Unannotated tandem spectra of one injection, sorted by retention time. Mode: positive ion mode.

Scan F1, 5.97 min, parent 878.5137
233.0685:31 763.5139:62 777.5748:44 781.5305:999 782.5321:419 783.5321:97 803.5803:43

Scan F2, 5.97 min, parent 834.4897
719.4880:32 737.5011:999 738.5070:386 739.5159:75

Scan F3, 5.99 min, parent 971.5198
115.0546:19 177.1120:22 203.1246:18 221.1226:29 243.1750:21 257.2440:34 332.2489:22 385.1818:34 441.2741:25 521.3594:22 600.8745:26 744.3862:22 791.4705:21 847.4183:24 851.4760:19 851.5593:105 858.5140:20 869.5834:105 870.5763:430 871.5882:111 872.5948:37 891.6284:150 892.6207:76 925.1654:21 968.4532:26 968.5558:22 969.4630:49 971.5188:999

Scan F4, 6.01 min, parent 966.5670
287.1531:39 385.1767:33 415.2585:31 419.3347:38 869.5836:999 870.5835:442 871.5980:80

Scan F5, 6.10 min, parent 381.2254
80.9504:51 109.0995:44 141.1197:56 159.0147:34 170.0197:49 175.1434:35 179.1816:125 185.0177:51 220.0750:42 222.9679:39 245.0527:32 261.1831:37 278.8432:42 285.1902:62 321.1586:46 321.2086:102 322.2222:28 323.1512:41 341.2189:62 359.2237:51 369.1293:35 379.2253:111 381.2266:999

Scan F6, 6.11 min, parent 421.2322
86.0952:19 130.0941:15 133.0814:17 141.0877:30 146.9808:98 174.0780:23 179.1793:19 180.0150:17 199.1695:19 201.1077:17 203.0411:23 219.0812:15 221.0510:28 227.2012:15 254.8335:18 264.2627:13 295.7726:12 321.1440:176 322.1412:23 343.0381:16 361.2733:14 375.3091:19 377.2039:15 403.3060:13 415.1953:15 419.1799:76 419.2408:16 421.2312:999

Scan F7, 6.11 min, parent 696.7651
85.0996:191 89.0589:687 133.0877:704 177.1087:247 199.1435:208 221.1399:252 247.2006:169 255.2114:318 291.2313:145 377.2464:193 397.2326:145 407.1992:264 451.2357:162 455.2762:150 457.2559:243 495.2538:191 517.2702:240 518.2793:163 552.5331:175 577.2960:507 635.3339:230 637.3215:999 638.3216:576 687.7745:171 693.3376:165 694.7789:397 695.1073:797 696.7622:813

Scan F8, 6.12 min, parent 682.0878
85.1024:126 87.0451:321 89.0586:579 102.0669:159 121.0636:175 131.0689:194 133.0846:809 144.0786:298 155.1015:147 166.0874:217 177.1111:471 210.1190:231 243.1531:131 247.2063:239 254.1407:167 265.1622:123 317.7053:120 407.2047:133 451.2309:169 674.7554:189 676.4047:139 676.7267:134 679.4170:180 679.4636:219 679.9364:205 680.0975:539 680.4380:704 682.0872:999

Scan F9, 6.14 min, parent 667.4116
89.0595:932 121.0636:257 124.0842:149 133.0839:752 165.0933:248 166.0894:435 177.1133:778 188.1021:243 199.1250:331 221.1355:406 227.1997:194 243.1514:200 247.2050:430 291.2331:427 333.2144:153 333.7136:180 363.1737:156 407.2051:221 451.2320:493 495.2610:272 659.7463:200 660.0862:151 660.7516:168 661.7391:221 664.4371:183 665.4252:696 665.7623:809 667.4150:999

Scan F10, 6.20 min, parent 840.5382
89.0597:17 133.0848:21 227.1995:36 228.2020:23 639.3560:23 836.5840:17 837.5021:87 838.0063:76 838.5077:34 839.0096:16 840.5386:999

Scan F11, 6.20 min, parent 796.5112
89.0597:15 133.0855:23 177.1113:18 227.1993:29 595.3290:32 792.5528:17 793.4761:135 793.9792:95 794.4821:49 794.9878:20 796.5125:999

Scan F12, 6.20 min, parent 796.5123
133.0854:17 177.1117:14 227.2011:20 228.2033:17 595.3301:24 792.5560:30 793.4788:81 793.9794:65 794.4815:35 796.5123:999

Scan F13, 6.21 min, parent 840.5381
133.0870:14 227.1997:38 228.2033:24 639.3604:19 836.5865:21 837.5065:53 838.0073:38 838.5145:20 840.5385:999

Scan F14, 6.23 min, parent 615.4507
89.0593:52 133.0854:54 177.1120:33 227.2000:999 228.2032:143 597.4210:168 598.4241:54 615.4503:179

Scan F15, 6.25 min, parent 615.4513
89.0598:49 133.0854:54 227.2001:999 228.2037:154 597.4209:172 598.4249:59 615.4507:198

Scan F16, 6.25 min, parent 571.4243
89.0594:44 133.0858:49 227.2002:999 228.2040:150 553.3951:137 554.3980:39 571.4238:79

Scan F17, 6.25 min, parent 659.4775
89.0596:57 133.0852:61 227.2001:999 228.2036:148 641.4475:94 642.4522:31 659.4762:148

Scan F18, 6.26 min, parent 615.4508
89.0596:48 133.0856:59 227.2002:999 228.2034:155 597.4208:167 598.4241:55 615.4502:175

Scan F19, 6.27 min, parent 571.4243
89.0592:40 133.0854:41 227.2002:999 228.2033:148 553.3943:139 554.3983:40 571.4247:89

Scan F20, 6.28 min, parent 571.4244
89.0595:37 133.0850:46 227.2003:999 228.2037:152 553.3947:144 554.3973:46 571.4222:90

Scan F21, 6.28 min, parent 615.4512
89.0596:47 133.0854:48 227.2001:999 228.2032:155 597.4211:114 598.4246:44 615.4511:115

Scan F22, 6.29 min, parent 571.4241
89.0595:40 133.0852:34 227.2002:999 228.2036:152 553.3940:139 554.3967:44 571.4243:86

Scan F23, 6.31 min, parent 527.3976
133.0851:35 227.2002:999 228.2036:146 509.3680:153 510.3720:42 527.3987:51

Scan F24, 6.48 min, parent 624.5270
323.2554:993 324.2580:173 540.0043:75 558.0178:32 622.0280:999

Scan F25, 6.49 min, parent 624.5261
323.2550:718 324.2585:146 393.9696:35 475.9942:30 477.9873:42 540.0046:78 622.0284:999

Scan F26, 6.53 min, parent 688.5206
80.0545:71 89.0606:382 93.0709:221 97.0620:113 127.0359:97 133.0843:265 134.0930:157 175.0999:137 176.1022:77 221.1391:124 224.1346:86 227.2013:254 388.2646:93 425.2829:82 485.2899:77 507.2733:91 589.4219:241 590.4296:124 611.4763:197 637.0335:75 645.7612:86 648.4500:77 671.5045:130 672.4986:122 672.9236:73 685.4291:168 686.9368:86 688.5248:999

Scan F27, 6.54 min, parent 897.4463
145.0984:78 241.2179:31 396.3034:41 477.2988:75 478.3071:61 535.3261:33 537.3110:51 595.3519:36 597.3328:108 598.3506:35 655.3990:52 657.3573:109 658.3620:44 717.3847:72 718.3823:49 777.4109:138 778.3992:37 836.4399:47 837.4267:173 838.3070:38 838.4299:66 893.4686:110 893.5850:182 894.4900:48 894.5812:70 895.4719:476 895.5723:92 897.4484:999

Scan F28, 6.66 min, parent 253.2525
81.0713:153 83.0839:74 95.0871:71 109.1032:77 123.1200:115 137.1273:71 141.1291:999 142.1293:88 179.8718:68 210.0734:177 233.7360:94 234.8900:50 235.2395:321 236.2477:94 253.2486:908

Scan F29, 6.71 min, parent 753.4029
89.0578:38 133.0911:71 177.1122:77 200.1507:38 203.1788:40 221.1411:41 257.2403:38 291.2285:44 321.2463:40 325.2758:72 451.3142:40 453.2952:50 511.3082:38 513.3198:94 573.3482:38 574.3405:51 632.3911:43 633.3608:103 691.3995:96 693.3827:254 694.3789:110 694.4429:51 695.4037:108 749.4658:275 750.4713:390 751.4239:461 751.4797:277 753.4063:999

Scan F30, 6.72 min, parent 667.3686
89.0603:86 131.0885:48 133.0885:46 135.1142:55 199.1356:58 227.2026:64 255.2349:49 285.2617:44 307.2639:160 325.2730:210 427.2904:110 485.3279:67 487.3000:115 545.3417:55 547.3220:175 548.3318:50 605.3665:54 607.3521:218 608.3553:95 609.3617:61 626.8380:42 656.3951:39 657.3793:43 664.3690:50 664.4188:40 664.4644:40 665.3875:263 667.3655:999

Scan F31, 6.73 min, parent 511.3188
89.0597:99 95.0848:43 131.0687:30 133.0858:41 177.1111:94 211.2032:54 227.1996:270 228.2012:79 255.2319:985 256.2380:109 500.8241:43 508.2886:35 508.8359:45 509.3067:58 511.3192:999

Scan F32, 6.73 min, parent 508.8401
89.0600:114 95.0862:44 127.1385:32 133.0846:40 142.0257:35 171.1368:52 177.1089:65 221.1370:83 227.1998:400 228.2012:91 232.1318:48 255.2319:999 256.2324:154 387.2517:31 421.2490:40 447.2722:58 500.3333:50 507.2923:162 507.3396:36

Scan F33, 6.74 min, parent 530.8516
89.0588:167 113.0580:38 133.0881:43 255.2309:999 256.2383:87 265.1652:33 293.2038:43 397.2448:32 457.2794:141 522.3333:92 527.8517:34 529.2982:477

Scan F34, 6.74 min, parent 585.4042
89.0594:41 102.0677:44 124.0778:35 155.0990:50 163.1520:55 165.1268:32 175.1078:38 215.1829:31 227.1997:254 228.2048:164 255.2328:174 285.2624:49 307.2265:35 343.2656:33 375.1991:44 403.2724:34 462.2962:64 465.3602:31 522.3193:65 523.3229:31 546.9595:39 564.0154:40 582.3349:321 582.8023:54 582.8376:53 583.1102:61 583.3459:91 585.3961:999

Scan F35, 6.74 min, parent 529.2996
89.0610:149 109.1107:42 117.0918:39 124.0776:41 133.0855:141 144.0735:40 172.1349:39 210.1151:40 253.2243:41 254.1430:61 255.2321:931 256.2361:68 276.1523:57 289.1682:42 326.2367:79 457.2788:97 458.2788:106 509.4081:101 510.4167:57 516.5258:45 522.3419:60 523.8444:66 526.2900:46 526.3568:80 526.4322:53 526.8307:52 527.2881:42 529.2991:999

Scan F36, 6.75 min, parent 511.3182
89.0583:60 133.0853:103 144.0776:36 177.1091:32 188.1029:29 211.2067:38 227.2000:577 228.2050:128 255.1660:23 255.2310:762 256.2350:122 327.2059:27 465.3434:29 500.3257:47 508.2932:39 508.8383:25 509.3287:24 511.3173:999

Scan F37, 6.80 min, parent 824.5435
255.2311:31 256.2348:20 595.3315:26 820.5876:22 824.5432:999

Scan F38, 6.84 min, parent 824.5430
255.2322:39 256.2362:40 595.3285:27 820.5891:26 824.5443:999

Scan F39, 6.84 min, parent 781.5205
779.5132:999 781.5205:112

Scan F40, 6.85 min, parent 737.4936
735.4872:999 737.4927:101

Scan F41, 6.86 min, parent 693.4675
691.4609:999 693.4678:100

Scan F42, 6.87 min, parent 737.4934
735.4876:999 737.4932:100

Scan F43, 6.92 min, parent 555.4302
255.2316:999 256.2347:162 537.4009:142 538.4046:48 555.4298:54

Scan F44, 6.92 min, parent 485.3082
88.0455:7 127.1430:6 244.8836:6 255.2338:10 275.1099:121 276.1128:24 291.2268:7 299.1555:7 427.3039:22 441.2959:5 485.3085:999

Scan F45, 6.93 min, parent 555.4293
133.0846:35 255.2313:999 256.2346:160 537.3985:143 538.4014:45 555.4280:56

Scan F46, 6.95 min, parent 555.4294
255.2312:999 256.2350:165 537.3997:137 538.4050:45 555.4301:60

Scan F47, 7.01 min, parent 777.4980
89.0578:23 131.0882:11 133.0845:10 171.1370:102 172.1385:27 175.0983:10 175.1472:11 255.2321:17 323.2684:9 337.1887:11 421.3061:13 474.2788:8 479.3560:10 481.3215:10 539.3649:11 541.3367:13 542.3649:8 589.7775:9 633.3752:13 659.4091:13 661.3946:11 721.4179:14 773.4967:9 773.5434:23 774.5497:41 775.4945:13 775.5599:13 777.4998:999

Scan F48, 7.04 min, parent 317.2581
81.0680:48 83.0763:68 85.1020:122 95.0838:117 171.1201:134 225.1123:71 229.2231:60 241.1841:91 247.2346:71 255.2298:999 256.2330:233 270.8049:60 301.2594:88 314.6768:60 315.1491:100 315.1763:54

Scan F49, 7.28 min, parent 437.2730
98.9831:892 99.0787:223 119.0635:303 137.1275:268 150.9825:196 154.9757:241 165.0735:223 195.1727:223 199.1609:187 224.8775:223 227.1246:223 229.1057:259 239.1313:232 244.8942:170 257.1479:170 263.2381:241 267.2178:232 268.1735:268 269.2533:500 317.1769:196 317.2418:553 330.1626:205 330.1801:277 377.2664:999 435.1742:205 435.2273:384 435.3034:928 435.3589:223

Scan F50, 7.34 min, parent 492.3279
89.0596:117 95.0832:30 133.0848:102 135.1169:32 166.0850:70 171.1357:108 177.1057:42 239.2461:55 283.2614:999 284.2664:198 454.9440:31 489.3010:44

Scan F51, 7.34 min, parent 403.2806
173.1315:47 203.1817:28 205.1067:53 211.1122:37 227.2037:31 265.2466:39 269.1776:34 293.1392:30 296.2910:58 323.1143:28 377.1396:54 395.1575:25 401.2845:115 403.2835:999

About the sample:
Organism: Homo sapiens
Acquired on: maXis
Study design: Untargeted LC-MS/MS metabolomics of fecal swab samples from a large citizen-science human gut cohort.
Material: feces
Extract: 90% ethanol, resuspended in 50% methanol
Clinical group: healthy
Project: AmericanGut3K dataset
Accession: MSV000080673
